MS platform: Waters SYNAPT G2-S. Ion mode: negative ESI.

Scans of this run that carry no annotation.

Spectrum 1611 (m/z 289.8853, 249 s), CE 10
271.878;699 | 244.869;674 | 229.880;999 | 227.882;624 | 227.833;524 | 209.875;824 | 208.871;824 | 141.964;373

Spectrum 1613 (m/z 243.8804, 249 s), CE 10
243.884;821 | 241.654;132 | 225.867;294 | 200.564;999 | 111.082;302

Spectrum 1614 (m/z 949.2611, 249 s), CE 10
949.261;999 | 788.914;66 | 787.207;125 | 769.186;75 | 606.128;66 | 495.114;48 | 483.073;64 | 309.083;97 | 258.033;44 | 193.016;68

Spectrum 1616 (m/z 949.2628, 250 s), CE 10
949.267;999 | 845.568;65 | 751.105;135 | 661.167;67 | 552.786;63 | 495.106;87 | 346.960;149 | 315.051;159 | 184.217;63 | 94.121;70

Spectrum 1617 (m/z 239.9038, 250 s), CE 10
223.871;714 | 174.962;507 | 151.924;714 | 150.896;349 | 148.900;999 | 133.904;380 | 132.906;602

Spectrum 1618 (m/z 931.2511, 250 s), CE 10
931.252;999 | 911.891;235 | 770.197;85 | 769.207;123 | 690.548;80 | 678.776;80 | 477.103;566 | 451.902;107 | 315.049;358

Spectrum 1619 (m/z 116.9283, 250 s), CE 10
100.927;999

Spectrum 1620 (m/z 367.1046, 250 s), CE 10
304.893;597 | 298.309;551 | 233.859;999 | 217.865;333 | 196.914;264 | 192.060;264 | 187.870;356 | 175.039;390 | 150.911;368 | 101.023;368

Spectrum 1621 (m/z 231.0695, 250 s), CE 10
231.068;999 | 168.918;790 | 153.022;558 | 123.625;460

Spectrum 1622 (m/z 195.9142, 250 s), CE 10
186.930;999

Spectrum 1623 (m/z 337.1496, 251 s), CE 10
303.842;999 | 243.888;133 | 243.882;396 | 226.867;586 | 210.863;261 | 204.846;489 | 186.936;565 | 80.048;195

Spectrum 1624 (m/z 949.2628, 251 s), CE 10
949.264;999 | 788.213;387 | 787.211;373 | 720.479;429 | 647.155;387 | 626.273;429 | 501.131;718 | 495.116;289 | 334.084;338 | 316.063;289

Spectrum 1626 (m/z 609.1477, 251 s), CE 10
609.145;999 | 553.699;77 | 499.596;80 | 295.304;111 | 285.035;65 | 284.031;167 | 274.976;77 | 265.316;67 | 262.983;67 | 86.111;67

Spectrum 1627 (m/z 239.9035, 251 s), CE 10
221.877;468 | 174.952;812 | 148.900;999 | 148.865;500 | 146.961;500 | 113.900;843

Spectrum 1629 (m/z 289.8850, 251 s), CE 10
289.889;389 | 245.871;166 | 243.879;198 | 243.864;182 | 162.909;999 | 127.957;547

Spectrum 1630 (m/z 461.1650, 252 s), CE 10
461.164;731 | 427.914;571 | 416.167;375 | 415.160;892 | 328.840;999 | 298.008;410 | 281.087;482 | 231.804;535 | 221.067;303 | 89.026;961

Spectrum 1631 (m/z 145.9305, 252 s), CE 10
119.561;999

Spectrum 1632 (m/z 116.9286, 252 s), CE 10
116.931;999 | 79.885;681

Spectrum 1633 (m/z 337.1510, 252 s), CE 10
337.154;432 | 277.001;391 | 245.873;405 | 244.883;999 | 243.885;661 | 201.809;486 | 186.930;486 | 168.892;500 | 145.948;405 | 136.916;378

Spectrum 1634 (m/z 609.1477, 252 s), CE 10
609.156;999 | 609.146;994 | 481.801;182 | 452.693;220 | 429.979;355 | 362.769;140 | 306.226;152 | 284.039;347 | 284.030;194 | 255.030;402

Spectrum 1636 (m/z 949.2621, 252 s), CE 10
949.258;999 | 914.544;287 | 860.037;325 | 787.996;333 | 740.978;340 | 315.054;352 | 299.058;256 | 160.070;214 | 138.986;558 | 89.091;237

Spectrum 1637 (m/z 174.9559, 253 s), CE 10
159.896;373 | 130.967;999 | 130.962;328 | 84.886;255

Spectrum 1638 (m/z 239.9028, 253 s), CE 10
196.912;369 | 150.914;999 | 149.905;707 | 75.008;246

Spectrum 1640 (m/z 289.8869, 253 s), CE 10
247.892;675 | 245.232;405 | 244.896;702 | 227.849;999 | 226.875;783 | 158.981;945 | 155.989;891

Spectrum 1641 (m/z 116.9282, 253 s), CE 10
116.928;885 | 99.925;999

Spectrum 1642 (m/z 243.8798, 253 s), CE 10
154.912;949 | 103.973;999

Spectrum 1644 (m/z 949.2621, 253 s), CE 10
949.265;999 | 787.214;143 | 778.586;186 | 496.148;178 | 495.129;282 | 475.150;191 | 333.070;169 | 333.061;264 | 315.047;719 | 297.039;199

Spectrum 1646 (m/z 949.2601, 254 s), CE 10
949.257;999 | 905.052;277 | 825.949;478 | 775.438;398 | 713.983;340 | 563.032;595 | 495.121;327 | 217.925;641 | 149.025;428 | 89.908;428

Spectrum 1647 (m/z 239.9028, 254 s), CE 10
194.250;562 | 166.890;312 | 151.904;416 | 150.921;354 | 150.915;916 | 149.912;416 | 132.907;583 | 130.977;999

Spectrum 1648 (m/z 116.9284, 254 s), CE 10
116.930;764 | 99.924;999

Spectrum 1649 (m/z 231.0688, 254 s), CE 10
231.070;999 | 79.957;86

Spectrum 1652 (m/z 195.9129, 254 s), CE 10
195.904;999

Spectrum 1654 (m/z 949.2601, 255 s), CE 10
949.258;808 | 905.905;489 | 904.016;478 | 903.994;967 | 864.366;733 | 787.213;298 | 627.875;680 | 516.151;999 | 495.110;351 | 283.038;531

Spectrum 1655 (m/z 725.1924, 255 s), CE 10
609.145;275 | 598.894;337 | 556.385;425 | 522.945;425 | 460.697;275 | 458.899;287 | 300.026;362 | 284.031;999 | 255.036;262 | 116.929;912

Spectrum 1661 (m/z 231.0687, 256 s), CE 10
231.072;999 | 231.066;693 | 157.935;377 | 96.969;551

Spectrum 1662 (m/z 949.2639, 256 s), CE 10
949.257;999 | 746.578;431 | 739.237;184 | 710.549;247 | 579.174;137 | 333.060;189 | 315.060;226 | 315.051;523 | 297.037;216 | 247.065;158

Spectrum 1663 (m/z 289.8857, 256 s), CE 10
246.891;999 | 238.794;380 | 227.886;460 | 227.848;340

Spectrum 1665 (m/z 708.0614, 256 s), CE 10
708.060;382 | 663.060;999 | 662.065;723 | 662.047;353 | 597.777;215 | 589.029;280 | 559.024;235 | 515.995;321 | 398.983;219 | 397.001;268

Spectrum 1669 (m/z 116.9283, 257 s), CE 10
76.253;999

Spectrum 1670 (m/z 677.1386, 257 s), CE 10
677.139;583 | 662.073;938 | 662.059;495 | 658.088;833 | 609.226;666 | 609.145;999 | 500.811;633 | 460.676;500 | 301.034;916 | 300.026;516

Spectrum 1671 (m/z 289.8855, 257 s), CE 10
247.889;976 | 245.861;581 | 243.878;837 | 208.862;999

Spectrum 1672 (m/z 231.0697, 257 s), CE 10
189.868;999 | 184.960;795 | 99.945;225 | 81.952;182

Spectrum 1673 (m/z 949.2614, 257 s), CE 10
918.765;999 | 906.903;777 | 864.796;638 | 856.556;416 | 333.067;721

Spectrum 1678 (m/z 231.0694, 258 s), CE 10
231.071;999 | 184.962;108

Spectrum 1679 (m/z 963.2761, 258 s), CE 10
963.277;505 | 954.620;505 | 918.633;612 | 663.736;999 | 595.027;236 | 510.132;526 | 509.132;376 | 509.120;601 | 329.063;247 | 229.089;580

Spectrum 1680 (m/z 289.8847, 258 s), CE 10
243.880;999 | 228.849;568 | 210.858;827 | 176.859;276 | 117.936;603

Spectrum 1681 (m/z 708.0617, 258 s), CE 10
708.059;380 | 667.655;599 | 663.055;999 | 662.886;400 | 662.071;639 | 575.978;420 | 546.227;859 | 530.722;639 | 426.995;779 | 147.899;879

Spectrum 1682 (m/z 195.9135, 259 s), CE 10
151.041;999

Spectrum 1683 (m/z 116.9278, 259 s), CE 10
116.926;999 | 99.927;621 | 74.275;702

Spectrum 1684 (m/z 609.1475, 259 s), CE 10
609.147;999 | 586.013;49 | 506.843;46 | 302.034;60 | 301.031;69 | 300.028;132 | 290.814;44 | 271.022;101 | 179.000;46 | 159.045;47

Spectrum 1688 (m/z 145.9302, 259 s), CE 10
107.122;999

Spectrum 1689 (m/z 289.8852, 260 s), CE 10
245.859;999 | 243.880;559 | 228.847;339 | 210.065;271 | 208.865;491 | 166.973;356 | 120.934;660

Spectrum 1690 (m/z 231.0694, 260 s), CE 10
231.068;714 | 138.946;999

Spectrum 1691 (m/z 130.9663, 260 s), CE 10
100.839;389 | 52.061;999

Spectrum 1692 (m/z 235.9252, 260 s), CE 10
175.109;209 | 151.923;999 | 146.913;342 | 145.933;533 | 101.940;276

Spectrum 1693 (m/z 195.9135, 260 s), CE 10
119.060;999

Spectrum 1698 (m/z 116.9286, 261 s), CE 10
116.933;400 | 99.927;999

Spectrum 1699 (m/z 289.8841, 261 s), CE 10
276.879;500 | 246.861;999 | 243.868;348 | 227.844;348 | 226.875;456 | 169.882;348

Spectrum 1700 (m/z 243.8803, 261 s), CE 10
200.882;999 | 155.956;999

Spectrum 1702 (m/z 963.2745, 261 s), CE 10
945.301;116 | 919.177;248 | 883.553;155 | 837.157;596 | 805.541;333 | 681.195;201 | 510.143;999 | 509.127;132 | 472.882;325 | 347.078;387

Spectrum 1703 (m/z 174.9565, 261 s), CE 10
174.957;999 | 130.969;447

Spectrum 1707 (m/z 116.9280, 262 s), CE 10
116.929;999 | 99.926;212

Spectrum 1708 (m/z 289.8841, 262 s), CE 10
246.823;366 | 243.875;926 | 227.882;999 | 202.856;414

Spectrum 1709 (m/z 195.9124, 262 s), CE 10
150.975;841 | 150.920;999

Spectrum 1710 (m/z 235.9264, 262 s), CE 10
218.853;527 | 216.860;472 | 131.899;472 | 101.937;999

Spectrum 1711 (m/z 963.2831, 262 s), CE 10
963.276;842 | 919.654;490 | 884.688;999 | 882.560;548 | 802.588;313 | 702.665;783 | 659.266;588 | 509.128;627 | 501.124;274 | 347.081;685

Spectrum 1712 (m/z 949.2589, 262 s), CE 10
949.271;999 | 949.256;717 | 927.734;846 | 859.834;468 | 800.603;270 | 541.696;378 | 496.118;414

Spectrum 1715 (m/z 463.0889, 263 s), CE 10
463.085;742 | 358.021;146 | 330.025;190 | 302.038;326 | 301.038;458 | 301.031;490 | 300.026;999 | 290.159;310 | 280.100;176 | 271.022;230

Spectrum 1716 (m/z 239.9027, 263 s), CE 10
201.018;675 | 150.911;675 | 149.909;999 | 130.960;945

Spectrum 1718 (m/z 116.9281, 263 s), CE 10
116.930;668 | 116.926;999 | 57.244;776

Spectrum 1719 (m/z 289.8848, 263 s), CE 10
281.312;446 | 243.864;277 | 226.869;661 | 225.880;369 | 225.867;569 | 209.872;999 | 201.890;369 | 156.907;277 | 101.941;722

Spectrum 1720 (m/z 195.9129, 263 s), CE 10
152.893;884 | 148.899;999

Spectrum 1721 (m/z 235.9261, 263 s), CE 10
195.911;633 | 145.929;592 | 131.901;306 | 101.943;699 | 101.936;999

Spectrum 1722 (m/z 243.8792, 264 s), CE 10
228.870;999 | 208.868;755 | 175.957;333

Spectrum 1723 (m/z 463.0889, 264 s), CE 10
463.089;999 | 437.409;318 | 419.772;119 | 351.105;96 | 301.044;126 | 301.034;203 | 300.045;245 | 300.025;826 | 271.024;146 | 255.034;203

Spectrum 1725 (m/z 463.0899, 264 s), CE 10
463.091;911 | 419.214;374 | 322.317;340 | 301.050;285 | 301.038;340 | 300.026;598 | 271.023;999 | 219.905;442 | 210.840;374 | 199.041;435

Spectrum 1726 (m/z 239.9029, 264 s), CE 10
201.020;999 | 197.897;328 | 170.177;89 | 149.908;122 | 149.899;144 | 94.995;105 | 63.962;94

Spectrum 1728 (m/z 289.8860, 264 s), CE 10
251.131;922 | 247.094;794 | 225.866;999 | 210.021;794 | 207.854;564 | 201.887;510 | 130.938;384

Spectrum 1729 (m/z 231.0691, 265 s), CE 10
231.068;480 | 193.588;999 | 184.951;731 | 72.874;418

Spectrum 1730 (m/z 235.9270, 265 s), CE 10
163.885;345 | 146.935;337 | 103.952;487 | 101.946;994 | 101.942;999

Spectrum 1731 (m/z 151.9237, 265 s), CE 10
149.909;999

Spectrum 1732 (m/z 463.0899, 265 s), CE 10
463.086;717 | 414.162;999 | 300.033;319 | 300.027;224 | 281.811;239 | 271.784;195 | 271.030;358 | 249.055;434 | 216.907;282 | 130.967;380

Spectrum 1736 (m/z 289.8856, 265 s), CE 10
271.874;999 | 244.890;352 | 243.878;844 | 228.800;408 | 228.014;549 | 225.870;583 | 225.865;873 | 214.914;394 | 206.874;295 | 180.883;324

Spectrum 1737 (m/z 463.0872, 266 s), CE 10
381.832;224 | 329.859;376 | 315.973;145 | 301.038;384 | 300.032;999 | 267.806;203 | 266.837;268 | 252.866;174 | 220.857;304

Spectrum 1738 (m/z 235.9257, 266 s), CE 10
192.848;403 | 190.932;653 | 151.924;500 | 149.927;346 | 146.937;999 | 131.895;884 | 102.948;423

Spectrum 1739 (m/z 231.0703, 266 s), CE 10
231.068;999

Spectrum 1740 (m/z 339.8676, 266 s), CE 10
323.851;384 | 321.986;442 | 275.015;999 | 227.862;577

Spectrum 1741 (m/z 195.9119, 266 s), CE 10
159.889;657 | 150.920;357 | 150.907;999 | 131.897;357 | 96.959;885

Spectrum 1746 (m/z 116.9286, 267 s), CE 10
116.927;999 | 100.925;154

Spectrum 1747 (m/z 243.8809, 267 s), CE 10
210.867;999 | 174.957;394 | 120.909;223

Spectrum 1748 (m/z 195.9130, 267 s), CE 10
152.916;999 | 148.899;326

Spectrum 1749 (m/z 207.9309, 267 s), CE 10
165.182;338 | 118.937;999 | 101.942;728 | 82.891;203

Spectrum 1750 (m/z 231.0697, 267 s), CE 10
231.071;403 | 186.953;999 | 186.876;243 | 184.950;294 | 158.891;269 | 136.935;327

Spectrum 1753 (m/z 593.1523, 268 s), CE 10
593.152;999 | 506.966;25 | 480.068;25 | 426.275;26 | 286.047;66 | 286.039;48 | 285.041;441 | 284.032;85 | 255.030;47 | 137.132;28

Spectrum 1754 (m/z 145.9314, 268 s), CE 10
85.487;954 | 53.440;999

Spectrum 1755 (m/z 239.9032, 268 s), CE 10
225.870;440 | 225.864;554 | 196.911;493 | 153.902;422 | 151.914;732 | 149.912;647 | 149.907;440 | 132.904;613 | 130.967;999 | 130.963;739

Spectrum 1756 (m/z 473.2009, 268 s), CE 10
427.192;180 | 409.720;224 | 399.145;553 | 277.778;143 | 270.808;236 | 225.139;621 | 223.138;999 | 223.133;354 | 222.125;578

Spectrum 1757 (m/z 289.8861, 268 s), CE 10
229.880;999 | 226.877;293 | 225.871;253 | 211.862;306 | 204.000;266 | 170.009;320

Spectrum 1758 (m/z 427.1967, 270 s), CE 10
293.763;799 | 291.885;657 | 282.795;999 | 280.795;542 | 274.880;514 | 272.868;428 | 173.892;400 | 91.912;771

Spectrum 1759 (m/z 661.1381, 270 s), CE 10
594.171;241 | 593.184;185 | 593.156;999 | 485.815;180 | 467.844;129 | 344.839;163 | 284.029;241 | 235.838;140 | 227.037;219 | 129.016;146
